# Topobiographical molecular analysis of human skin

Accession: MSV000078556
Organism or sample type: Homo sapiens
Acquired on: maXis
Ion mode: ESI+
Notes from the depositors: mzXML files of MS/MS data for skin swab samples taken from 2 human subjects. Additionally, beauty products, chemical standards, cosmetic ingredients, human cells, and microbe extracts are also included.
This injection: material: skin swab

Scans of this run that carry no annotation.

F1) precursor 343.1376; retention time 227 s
[163.0736, 100]
[105.0316, 53]
[106.0349, 23]
[293.2086, 19]
[325.1443, 12]
[107.0850, 12]
[271.0980, 12]
[164.0759, 11]
[181.0484, 11]
[168.0732, 9]
[275.2022, 9]
[195.1169, 9]
[99.0393, 9]
[269.1537, 9]
[310.1729, 8]
[311.1751, 8]
[215.1781, 8]
[276.1329, 8]
[129.0668, 8]
[169.0825, 8]
[201.1137, 8]
[326.1643, 8]

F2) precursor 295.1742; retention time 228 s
[209.1148, 100]
[293.1722, 24]
[125.0570, 22]
[191.1043, 18]
[210.1209, 14]
[257.2512, 13]
[149.0598, 13]
[105.0335, 12]
[155.1028, 12]
[241.1569, 11]
[249.1806, 10]
[293.2068, 9]
[233.0688, 9]
[276.2023, 9]
[121.0614, 8]
[183.1356, 8]
[194.1627, 8]
[175.1045, 7]
[275.2031, 7]
[125.0957, 7]
[149.0969, 7]
[205.0917, 7]

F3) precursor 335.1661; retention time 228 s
[150.0567, 100]
[333.1672, 64]
[119.0854, 59]
[149.0565, 58]
[283.0709, 39]
[225.1187, 36]
[305.0887, 36]
[160.1100, 33]
[213.0544, 32]
[259.0893, 32]
[261.1800, 32]
[109.1004, 30]
[296.0786, 30]
[114.0966, 29]
[201.0967, 29]
[293.1064, 29]
[106.0354, 28]
[167.0438, 28]
[167.0695, 28]
[179.0651, 28]
[223.0859, 28]
[237.1844, 28]

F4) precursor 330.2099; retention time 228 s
[149.0584, 100]
[295.1876, 42]
[209.1152, 32]
[105.0321, 29]
[150.0589, 12]
[210.1191, 11]
[125.0621, 10]
[191.1025, 8]
[244.1206, 8]
[209.0368, 7]
[299.1311, 7]
[211.0770, 7]
[290.0916, 7]
[143.9964, 6]
[273.1346, 6]
[299.0899, 6]
[249.1646, 6]
[97.0687, 6]
[245.1375, 6]
[258.1077, 6]
[282.0783, 6]
[161.0245, 5]

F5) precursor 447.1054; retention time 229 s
[331.1150, 100]
[217.0474, 50]
[249.0735, 49]
[332.1189, 24]
[173.0577, 18]
[190.0608, 16]
[238.0605, 16]
[383.1090, 14]
[385.1237, 13]
[210.0641, 13]
[145.0626, 13]
[189.0527, 12]
[251.1600, 11]
[255.0644, 11]
[205.0855, 10]
[330.1117, 10]
[155.0579, 9]
[213.0521, 9]
[231.0639, 8]
[241.0470, 8]
[256.0712, 7]
[285.0714, 7]

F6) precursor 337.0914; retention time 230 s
[335.1794, 100]
[267.0278, 65]
[155.1049, 34]
[335.2195, 30]
[167.0678, 24]
[230.1008, 23]
[247.0478, 23]
[286.2274, 22]
[303.1990, 22]
[235.0093, 21]
[249.1538, 21]
[135.1148, 20]
[226.1341, 20]
[105.0335, 19]
[127.1473, 19]
[141.1076, 19]
[213.0544, 19]
[221.0712, 19]
[221.1599, 19]
[286.0356, 19]
[303.1621, 19]
[305.7036, 19]

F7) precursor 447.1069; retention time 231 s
[331.1147, 100]
[217.0478, 35]
[249.0725, 33]
[383.1100, 23]
[332.1177, 19]
[210.0647, 18]
[251.1601, 17]
[255.0603, 13]
[271.0935, 13]
[190.0605, 12]
[330.1061, 12]
[173.0571, 10]
[285.0730, 8]
[205.0843, 8]
[228.0747, 8]
[241.0473, 8]
[181.0659, 7]
[250.0762, 7]
[209.0563, 7]
[145.0614, 7]
[256.0694, 6]
[238.0588, 6]

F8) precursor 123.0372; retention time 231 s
[105.0323, 100]
[106.0403, 8]

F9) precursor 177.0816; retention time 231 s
[105.0319, 100]
[123.0417, 26]
[106.0352, 26]
[147.0312, 10]
[129.0207, 9]
[151.0226, 7]
[165.0398, 7]
[170.0443, 6]
[104.9112, 6]
[141.0886, 6]
[148.0347, 5]
[119.0832, 5]
[122.9808, 5]
[154.9101, 5]
[107.0336, 4]
[116.0630, 4]
[135.0778, 4]
[95.0829, 4]
[124.0488, 4]
[175.1492, 4]

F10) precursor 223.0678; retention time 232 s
[105.0334, 100]
[214.0719, 48]
[197.0087, 45]
[178.9982, 35]
[196.0609, 31]
[215.0186, 29]
[207.1382, 23]
[106.0335, 21]
[160.9903, 21]
[96.9981, 17]
[211.9790, 17]
[221.1570, 17]
[161.0925, 15]
[165.0403, 15]
[195.1037, 15]
[148.0347, 14]
[179.1022, 14]
[191.0475, 14]
[201.0459, 14]
[205.1197, 14]
[221.0622, 14]
[204.0367, 13]

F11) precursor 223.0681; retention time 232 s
[214.0734, 100]
[160.9904, 97]
[105.0322, 89]
[178.9983, 79]
[215.0169, 77]
[197.0089, 73]
[221.1265, 52]
[106.0322, 49]
[196.0533, 48]
[210.0701, 39]
[214.0364, 37]
[129.0206, 35]
[204.1816, 35]
[165.9893, 34]
[221.1924, 34]
[117.0003, 32]
[121.0636, 32]
[181.1195, 32]
[107.0686, 31]
[187.0484, 31]
[189.1288, 31]
[212.0879, 31]

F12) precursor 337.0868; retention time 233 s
[335.1805, 100]
[335.2186, 59]
[123.0795, 48]
[267.0253, 44]
[297.0601, 41]
[240.1134, 31]
[226.1311, 28]
[238.1499, 27]
[149.0234, 25]
[151.1240, 25]
[164.9893, 25]
[223.0918, 25]
[237.1048, 25]
[287.0486, 25]
[151.1448, 24]
[156.0952, 23]
[205.0832, 23]
[225.1187, 23]
[228.1146, 23]
[297.0852, 23]
[105.0701, 22]
[137.9676, 22]

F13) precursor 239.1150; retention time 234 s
[163.0737, 100]
[105.0319, 64]
[164.0773, 12]

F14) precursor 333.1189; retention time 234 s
[149.0573, 100]
[236.0858, 40]
[245.0916, 27]
[315.1231, 18]
[197.0110, 14]
[150.0608, 11]
[179.0004, 9]
[215.0189, 9]
[109.1004, 8]
[253.9880, 8]
[105.0309, 7]
[299.1071, 6]
[277.0753, 6]
[312.0292, 5]
[294.0070, 5]
[237.0340, 5]
[315.1790, 5]
[237.0866, 4]
[206.0923, 4]
[271.1013, 4]

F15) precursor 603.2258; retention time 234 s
[365.1318, 100]
[366.1368, 22]
[261.1086, 15]
[367.1434, 9]
[363.1759, 8]
[389.1439, 8]
[135.0802, 8]
[387.1509, 8]
[167.0735, 7]
[257.0835, 6]
[105.0355, 6]
[281.0708, 6]
[381.1919, 6]
[412.0907, 6]
[176.9880, 6]
[210.1220, 6]
[219.1039, 6]
[255.1363, 6]
[259.0925, 6]
[353.2176, 6]
[393.0127, 6]
[411.0259, 6]

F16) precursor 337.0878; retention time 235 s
[335.1826, 100]
[295.0242, 39]
[151.0605, 29]
[150.9822, 26]
[145.0553, 18]
[232.1137, 18]
[243.1091, 18]
[153.0820, 16]
[179.1130, 16]
[223.9688, 16]
[265.1762, 16]
[105.0335, 15]
[308.0965, 15]
[239.1033, 14]
[240.9686, 14]
[269.1342, 14]
[297.0654, 14]
[312.1158, 14]
[116.9967, 14]
[117.0662, 14]
[153.1238, 14]
[183.0995, 14]

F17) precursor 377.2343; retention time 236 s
[359.2398, 100]
[217.1401, 52]
[360.2443, 25]
[267.1917, 23]
[125.0949, 22]
[185.1132, 20]
[199.1402, 18]
[105.0320, 16]
[375.1774, 14]
[337.0911, 13]
[218.1396, 13]
[143.1073, 12]
[195.1207, 12]
[305.1338, 10]
[161.0598, 10]
[271.1144, 10]
[279.0778, 10]
[191.1823, 9]
[193.0865, 9]
[296.0992, 9]
[361.2719, 9]
[131.0485, 9]

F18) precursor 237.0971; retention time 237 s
[105.0316, 100]
[163.0728, 91]
[219.1469, 27]
[164.0772, 18]
[196.0566, 16]
[205.0831, 10]
[208.1122, 10]
[106.0347, 9]
[192.0629, 9]
[225.0262, 9]
[227.0827, 9]
[189.0905, 9]
[154.9027, 8]
[119.0832, 8]
[185.0849, 8]
[197.0100, 8]
[221.1124, 8]
[235.0824, 8]
[235.1287, 8]
[95.0499, 8]
[177.2181, 7]
[211.0249, 7]

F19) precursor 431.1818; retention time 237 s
[237.1076, 100]
[255.1171, 20]
[227.1268, 19]
[236.0930, 16]
[245.0907, 16]
[177.0847, 12]
[255.0870, 12]
[305.0573, 12]
[210.0643, 10]
[333.1286, 10]
[384.1008, 9]
[375.2258, 9]
[399.2091, 9]
[217.0813, 8]
[115.0052, 8]
[207.1010, 8]
[209.0622, 8]
[245.1342, 8]
[331.1538, 8]
[338.1295, 8]
[260.1463, 8]
[428.3020, 8]

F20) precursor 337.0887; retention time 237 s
[335.1868, 100]
[241.1054, 82]
[105.0322, 73]
[151.0079, 54]
[232.1294, 52]
[163.1455, 46]
[244.0771, 45]
[97.9915, 43]
[130.0829, 43]
[181.0980, 43]
[239.9639, 43]
[284.0268, 43]
[116.9945, 41]
[217.9957, 41]
[223.0532, 41]
[229.0915, 41]
[125.0932, 39]
[317.1798, 39]
[317.2046, 39]
[147.0639, 37]
[197.0517, 37]
[215.0877, 37]

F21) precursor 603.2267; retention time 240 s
[365.1331, 100]
[366.1393, 31]
[261.1077, 28]
[367.1378, 7]
[262.1090, 7]
[387.1374, 4]

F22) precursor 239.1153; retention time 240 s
[163.0738, 100]
[105.0314, 61]
[164.0762, 15]
[106.0339, 7]

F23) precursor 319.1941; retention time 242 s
[215.1259, 100]
[301.1967, 76]
[129.0523, 48]
[101.0582, 28]
[111.0399, 23]
[201.1098, 23]
[147.0648, 20]
[197.1132, 17]
[130.0535, 14]
[216.1318, 12]
[137.0910, 12]
[302.2092, 11]
[271.1340, 9]
[301.1116, 9]
[157.0505, 8]
[112.0439, 7]
[258.1493, 7]
[267.0368, 7]
[184.0558, 7]
[202.1102, 7]
[237.0069, 7]
[301.1619, 7]

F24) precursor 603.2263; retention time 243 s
[365.1331, 100]
[261.1071, 33]
[366.1357, 27]
[262.1132, 9]
[280.8342, 5]
[367.0715, 5]
[515.1287, 4]

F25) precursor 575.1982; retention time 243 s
[337.1025, 100]
[261.1085, 40]
[338.1057, 22]
[358.0753, 17]
[340.0659, 13]
[262.1085, 6]
[339.1050, 5]
[337.1920, 5]
[201.0629, 5]
[268.1371, 5]
[335.1347, 4]
[341.0733, 4]
[538.2975, 4]
[557.2541, 4]
[233.0870, 4]
[284.0787, 4]

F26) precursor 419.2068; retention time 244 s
[401.2137, 100]
[227.1259, 93]
[213.1086, 52]
[245.1359, 52]
[231.1214, 32]
[383.2054, 32]
[387.2344, 31]
[189.1097, 24]
[157.0848, 23]
[261.1059, 19]
[258.0999, 16]
[402.2214, 15]
[191.0668, 13]
[246.1301, 11]
[369.2249, 10]
[232.1228, 10]
[384.2081, 9]
[310.1192, 9]
[297.1397, 8]
[312.1614, 8]
[417.1551, 8]
[93.0563, 8]

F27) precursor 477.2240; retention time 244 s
[163.0738, 100]
[239.1250, 58]
[105.0320, 34]
[117.0892, 17]
[240.1285, 12]
[164.0763, 9]
[261.1082, 8]
[301.1020, 5]
[246.1346, 5]
[106.0351, 4]

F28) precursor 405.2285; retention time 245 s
[387.2351, 100]
[217.1410, 46]
[245.1345, 39]
[171.1005, 15]
[227.1263, 14]
[388.2364, 13]
[218.1442, 13]
[369.2299, 11]
[105.0294, 10]
[246.1386, 10]
[403.2531, 9]
[189.1097, 8]
[228.1236, 8]
[209.1203, 8]
[403.2025, 8]
[125.0963, 7]
[270.1349, 7]
[97.1004, 7]
[105.1313, 7]
[190.1133, 6]
[246.0473, 6]
[249.1099, 6]

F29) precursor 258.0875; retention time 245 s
[163.0735, 100]
[239.1246, 63]
[105.0323, 27]
[164.0763, 17]
[117.0897, 14]
[240.1301, 14]
[217.0819, 13]
[236.0852, 11]
[178.9979, 7]
[197.0825, 7]
[106.0348, 6]
[221.1510, 6]
[105.0722, 4]
[224.0863, 4]

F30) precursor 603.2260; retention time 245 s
[365.1328, 100]
[366.1370, 20]
[261.1084, 20]
[367.1359, 8]
[262.1125, 5]
[555.3222, 5]
[364.1367, 5]
[230.1340, 5]
[184.1125, 4]
[215.0557, 4]
[193.1197, 4]
[313.2337, 4]

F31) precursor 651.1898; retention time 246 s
[337.1033, 100]
[338.1079, 35]
[649.3485, 16]
[227.1487, 12]
[339.2235, 11]
[549.3226, 11]
[648.3175, 11]
[131.0826, 10]
[219.0380, 10]
[254.1432, 10]
[307.1793, 10]
[416.0553, 10]
[157.0680, 10]
[428.2609, 10]
[150.0664, 10]
[261.0739, 10]
[444.2520, 10]
[449.2418, 10]
[453.2903, 10]
[159.0752, 9]
[208.1094, 9]
[253.1489, 9]

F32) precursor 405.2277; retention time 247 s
[387.2352, 100]
[245.1365, 25]
[369.2229, 23]
[388.2377, 23]
[227.1261, 22]
[217.1404, 15]
[189.1116, 7]
[389.2406, 7]
[171.0995, 7]
[370.2229, 7]
[125.0939, 6]
[228.1288, 5]
[246.1413, 5]
[223.0808, 4]

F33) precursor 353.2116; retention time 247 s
[351.2087, 100]
[247.1024, 19]
[214.1382, 18]
[135.1102, 17]
[258.0917, 17]
[264.1443, 16]
[255.0980, 16]
[333.2447, 16]
[343.0240, 16]
[350.1899, 16]
[84.9609, 15]
[97.1000, 15]
[159.0776, 15]
[234.1201, 15]
[236.8385, 15]
[336.2055, 15]
[123.1109, 14]
[137.0909, 14]
[337.1541, 14]
[107.0829, 14]
[115.0521, 14]
[157.0953, 14]

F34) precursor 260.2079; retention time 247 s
[199.1675, 100]
[106.0847, 56]
[200.1683, 47]
[145.0983, 21]
[217.0814, 18]
[199.0971, 15]
[227.1606, 13]
[107.0850, 13]
[167.1440, 12]
[241.1074, 12]
[110.9773, 11]
[233.0748, 11]
[235.0885, 11]
[111.0444, 10]
[177.0488, 10]
[257.0706, 10]
[106.0690, 10]
[120.0855, 10]
[103.1369, 9]
[105.0334, 9]
[133.0039, 9]
[146.0987, 9]

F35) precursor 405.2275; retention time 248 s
[387.2350, 100]
[245.1362, 27]
[369.2247, 21]
[388.2386, 21]
[217.1412, 20]
[227.1272, 18]
[189.1096, 15]
[277.2147, 12]
[223.0759, 8]
[370.2297, 7]
[171.0978, 7]
[229.1400, 5]
[295.2271, 5]
[365.1351, 4]
[371.2017, 4]
[155.1074, 4]
[163.1067, 4]
[311.1219, 4]

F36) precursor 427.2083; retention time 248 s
[233.0748, 100]
[425.2520, 82]
[355.1707, 44]
[236.0879, 41]
[237.1078, 39]
[395.2768, 38]
[424.2305, 33]
[425.2211, 33]
[223.1334, 32]
[289.1645, 31]
[150.0761, 30]
[208.1151, 30]
[245.1343, 30]
[299.1517, 30]
[99.0453, 29]
[207.0953, 29]
[111.0758, 28]
[103.0542, 26]
[135.0778, 26]
[243.1073, 26]
[265.1664, 26]
[296.0991, 26]

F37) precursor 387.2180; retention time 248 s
[385.2158, 100]
[281.1374, 20]
[179.0012, 13]
[288.0997, 12]
[185.1146, 12]
[277.2096, 12]
[123.0381, 11]
[227.1343, 9]
[229.1402, 9]
[278.2546, 9]
[232.0803, 8]
[369.2778, 8]
[199.1296, 8]
[282.1617, 8]
[289.1374, 8]
[343.1087, 8]
[145.0432, 7]
[263.1307, 7]
[369.1830, 7]
[164.0789, 7]
[225.1813, 7]
[246.1377, 7]

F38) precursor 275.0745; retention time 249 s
[217.0822, 100]
[139.0721, 41]
[248.0629, 38]
[224.0669, 37]
[273.1665, 34]
[246.1346, 33]
[223.1691, 32]
[248.1224, 32]
[105.0305, 30]
[186.0870, 30]
[205.0718, 30]
[223.1156, 30]
[97.0667, 29]
[150.0688, 29]
[249.0408, 29]
[273.1379, 29]
[115.0799, 27]
[132.0564, 27]
[197.0825, 27]
[97.0021, 26]
[172.9120, 26]
[257.2014, 26]

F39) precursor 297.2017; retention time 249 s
[195.1468, 100]
[279.2048, 95]
[196.1504, 20]
[161.0972, 14]
[280.2078, 11]
[257.2419, 10]
[178.1180, 8]
[277.2097, 7]
[121.0898, 6]
[145.0648, 6]
[94.0698, 6]
[122.0939, 6]
[213.1579, 6]
[105.0673, 6]
[281.2065, 6]
[136.0725, 6]
[201.0919, 5]
[165.0992, 5]
[120.0803, 5]
[221.1185, 5]
[233.0476, 5]
[259.2045, 5]

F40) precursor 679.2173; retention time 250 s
[337.0989, 100]
[365.1328, 93]
[338.1058, 19]
[366.1374, 13]
[677.3675, 9]
[257.1059, 9]
[137.0910, 8]
[199.1505, 8]
[311.1086, 8]
[339.1060, 8]
[178.0768, 8]
[293.1610, 8]
[490.1296, 8]
[161.0498, 7]
[383.2171, 7]
[470.9497, 7]
[659.3240, 7]
[336.1912, 7]
[359.1725, 7]
[461.1681, 7]
[485.1684, 7]
[533.2632, 7]

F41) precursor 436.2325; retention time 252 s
[201.1107, 100]
[401.2149, 85]
[273.1669, 41]
[402.2174, 23]
[202.1146, 9]
[111.0430, 8]
[291.1786, 7]
[101.0583, 7]
[274.1696, 7]
[219.1195, 6]
[419.2262, 5]
[129.0531, 5]

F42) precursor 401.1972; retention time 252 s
[201.1092, 100]
[111.0428, 38]
[273.1654, 35]
[101.0576, 27]
[202.1126, 23]
[163.0771, 14]
[129.0514, 14]
[229.1368, 14]
[137.0934, 13]
[245.1345, 13]
[130.0558, 12]
[255.1599, 10]
[399.3206, 10]
[183.1021, 10]
[243.1060, 9]
[381.1183, 9]
[254.1148, 8]
[303.1437, 8]
[115.0096, 8]
[229.0920, 8]
[346.1206, 8]
[96.0976, 8]

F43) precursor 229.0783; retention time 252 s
[203.0222, 100]
[202.0655, 72]
[149.0585, 71]
[167.0017, 62]
[185.0066, 57]
[145.0153, 55]
[105.0311, 41]
[183.0736, 33]
[213.1481, 31]
[227.1590, 31]
[193.0621, 28]
[141.0171, 28]
[156.0531, 27]
[174.0730, 27]
[223.0801, 27]
[111.0801, 26]
[194.0603, 26]
[211.0684, 26]
[208.0952, 25]
[109.0942, 24]
[111.0436, 24]
[227.1219, 24]

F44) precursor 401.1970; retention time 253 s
[201.1096, 100]
[399.3046, 42]
[111.0444, 32]
[229.0856, 30]
[105.0340, 27]
[105.0722, 26]
[383.0652, 26]
[135.0756, 25]
[202.1145, 25]
[203.1234, 25]
[227.1218, 25]
[304.1206, 25]
[101.0598, 24]
[131.0826, 24]
[138.9784, 24]
[157.0406, 24]
[193.0396, 24]
[233.0628, 24]
[266.0889, 24]
[345.2565, 24]
[380.1679, 24]
[95.0461, 23]

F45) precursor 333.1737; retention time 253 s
[115.0737, 100]
[149.0580, 45]
[201.1101, 33]
[273.1663, 18]
[315.1776, 9]
[105.0312, 8]
[111.0419, 8]
[116.0753, 6]
[150.0604, 5]
[202.1137, 5]
[293.1678, 4]
[155.1042, 4]

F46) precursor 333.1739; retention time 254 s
[149.0591, 100]
[115.0737, 87]
[201.1095, 70]
[177.0875, 26]
[105.0323, 18]
[273.1714, 16]
[331.1189, 11]
[123.0448, 11]
[150.0613, 10]
[263.0727, 10]
[315.1750, 10]
[319.1147, 10]
[230.1098, 9]
[316.1433, 9]
[202.1114, 8]
[203.0808, 8]
[295.0381, 8]
[177.1335, 8]
[106.0343, 8]
[101.0588, 7]
[129.0510, 7]
[193.1169, 7]

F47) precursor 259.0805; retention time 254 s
[111.0417, 100]
[105.0323, 76]
[164.0782, 71]
[217.0818, 69]
[183.1049, 51]
[125.1355, 47]
[137.0910, 42]
[224.1324, 42]
[227.1218, 42]
[106.0384, 41]
[129.0561, 39]
[143.1084, 39]
[163.0757, 39]
[257.2748, 39]
[169.1213, 37]
[179.1396, 37]
[245.1002, 37]
[141.0887, 36]
[157.0979, 36]
[201.1193, 36]
[202.9109, 36]
[191.0531, 34]

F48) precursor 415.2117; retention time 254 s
[227.1250, 100]
[189.1089, 94]
[261.1101, 59]
[125.0937, 54]
[397.2196, 52]
[171.0970, 51]
[228.1316, 39]
[190.1156, 35]
[201.1137, 31]
[287.1093, 27]
[167.0669, 26]
[111.0800, 25]
[297.1915, 25]
[139.0721, 24]
[313.1422, 24]
[119.0486, 23]
[171.0348, 23]
[181.0580, 23]
[315.6698, 23]
[115.0458, 22]
[179.1103, 22]
[189.0195, 22]

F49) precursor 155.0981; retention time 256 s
[109.0999, 100]
[137.0927, 29]
[110.1019, 16]
[119.0863, 15]
[95.0470, 8]
[138.0957, 8]
[109.0721, 7]
[153.0672, 6]
[144.0775, 6]
[135.0593, 6]
[105.0320, 6]
[144.0393, 6]
[99.0373, 5]
[101.0298, 5]
[147.0302, 5]
[95.0821, 5]
[124.9976, 5]
[113.0563, 5]
[139.1072, 5]
[93.0697, 4]
[145.0672, 4]
[97.9875, 4]

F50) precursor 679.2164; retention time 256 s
[365.1330, 100]
[337.1027, 52]
[366.1375, 34]
[338.1085, 12]
[677.3745, 11]
[489.3021, 9]
[615.3467, 7]
[197.0089, 6]
[321.1081, 6]
[441.4821, 6]
[106.0342, 6]
[107.0809, 6]
[203.0694, 6]
[431.2490, 6]
[471.2299, 6]
[129.0692, 5]
[165.8741, 5]
[175.1150, 5]
[295.0861, 5]
[343.1529, 5]
[488.5855, 5]
[158.0962, 5]

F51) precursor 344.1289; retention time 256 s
[163.0731, 100]
[105.0312, 46]
[164.0760, 24]
[106.0352, 13]
[147.1146, 11]
[275.2020, 10]
[207.1068, 9]
[307.1847, 7]
[149.0961, 7]
[247.1368, 7]
[285.1150, 7]
[125.0532, 6]
[141.0910, 6]
[203.1771, 6]
[305.0886, 6]
[119.0832, 6]
[244.0802, 6]
[114.0988, 6]
[149.0573, 6]
[183.1318, 6]
[219.0891, 6]
[342.0967, 6]

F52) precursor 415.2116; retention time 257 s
[227.1254, 100]
[171.1002, 65]
[125.0954, 37]
[189.1100, 26]
[397.2203, 26]
[399.2404, 19]
[153.0883, 16]
[261.1086, 16]
[190.1144, 12]
[271.1503, 11]
[228.1281, 11]
[191.0653, 10]
[221.1510, 10]
[135.0788, 10]
[218.0899, 9]
[217.0792, 9]
[398.2329, 9]
[379.2489, 8]
[381.2305, 8]
[413.1446, 8]
[118.0398, 7]
[289.0529, 7]

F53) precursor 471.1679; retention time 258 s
[245.0684, 100]
[261.1046, 92]
[233.0664, 77]
[279.0488, 66]
[297.0714, 65]
[227.0562, 61]
[469.2412, 58]
[209.0440, 56]
[171.0287, 51]
[211.1289, 51]
[435.2892, 51]
[427.1384, 41]
[223.0694, 39]
[237.0995, 38]
[319.1801, 35]
[139.9856, 34]
[154.0255, 34]
[245.1078, 34]
[468.2674, 34]
[141.0863, 32]
[147.0784, 32]
[157.0331, 32]

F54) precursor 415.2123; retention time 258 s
[227.1247, 100]
[125.0936, 89]
[397.2153, 81]
[189.1082, 42]
[228.1298, 42]
[219.0852, 42]
[379.2521, 35]
[223.0911, 34]
[261.1061, 31]
[235.1321, 28]
[171.1004, 27]
[218.0882, 26]
[245.1369, 23]
[413.2717, 23]
[129.0578, 21]
[369.1159, 20]
[99.0433, 20]
[119.0399, 20]
[133.1014, 20]
[177.1264, 20]
[96.0898, 18]
[203.1330, 18]

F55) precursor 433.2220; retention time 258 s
[415.2296, 100]
[245.1367, 73]
[227.1255, 55]
[416.2326, 39]
[397.2202, 30]
[189.1090, 12]
[246.1384, 12]
[171.0988, 11]
[398.2247, 11]
[228.1310, 10]
[116.0566, 9]
[431.1989, 9]
[431.2313, 8]
[147.1122, 8]
[125.0939, 7]
[215.1266, 7]
[107.0822, 7]
[97.1000, 6]
[250.1087, 6]
[309.7352, 5]
[417.2276, 5]
[213.1193, 5]

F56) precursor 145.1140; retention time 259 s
[103.0733, 100]
[109.0994, 46]
[117.0891, 36]
[115.0730, 33]
[104.0760, 21]
[116.0759, 19]
[127.1121, 16]
[107.0809, 15]
[104.9092, 13]
[105.0722, 12]
[125.0910, 12]
[105.0335, 12]
[120.0768, 12]

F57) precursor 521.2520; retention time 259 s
[395.1711, 100]
[377.1596, 29]
[519.3231, 22]
[396.1743, 17]
[197.0087, 11]
[179.0024, 10]
[219.0891, 10]
[237.0964, 9]
[183.0661, 8]
[228.9833, 7]
[379.1606, 7]
[160.9879, 7]
[295.2035, 7]
[345.1927, 7]
[363.2192, 7]
[341.1304, 7]
[368.9366, 7]
[204.1248, 6]
[216.0247, 6]
[247.1119, 6]
[252.0904, 6]
[423.6898, 6]

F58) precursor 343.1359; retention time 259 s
[163.0730, 100]
[105.0318, 51]
[164.0772, 23]
[229.0615, 10]
[279.0512, 9]
[189.0805, 8]
[341.2442, 7]
[134.1045, 7]
[228.1687, 7]
[211.1271, 7]
[237.0931, 7]
[289.2153, 6]
[135.0802, 6]
[149.0962, 6]
[307.1921, 6]
[132.0884, 6]
[175.0861, 6]
[207.0582, 6]
[295.0826, 6]
[125.0999, 5]
[149.0574, 5]
[153.0869, 5]

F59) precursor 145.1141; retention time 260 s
[103.0734, 100]
[117.0889, 65]
[109.0990, 33]
[115.0761, 18]
[103.0926, 14]
[119.0942, 14]
[110.1058, 13]
[131.9582, 13]
[105.0763, 12]
[116.0771, 12]
[122.0175, 12]
[127.1127, 12]
[123.0449, 11]
[104.0063, 10]

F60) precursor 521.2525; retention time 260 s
[395.1711, 100]
[396.1733, 37]
[377.1611, 20]
[413.1849, 17]
[197.0098, 15]
[215.0227, 14]
[237.0983, 14]
[219.0832, 14]
[178.9985, 13]
[519.3113, 13]
[201.0769, 13]
[503.3279, 10]
[183.0641, 10]
[160.9894, 10]
[261.1095, 9]
[137.1027, 8]
[203.0776, 7]
[323.1316, 6]
[269.0593, 6]
[436.1516, 6]
[121.0308, 6]
[167.1056, 6]
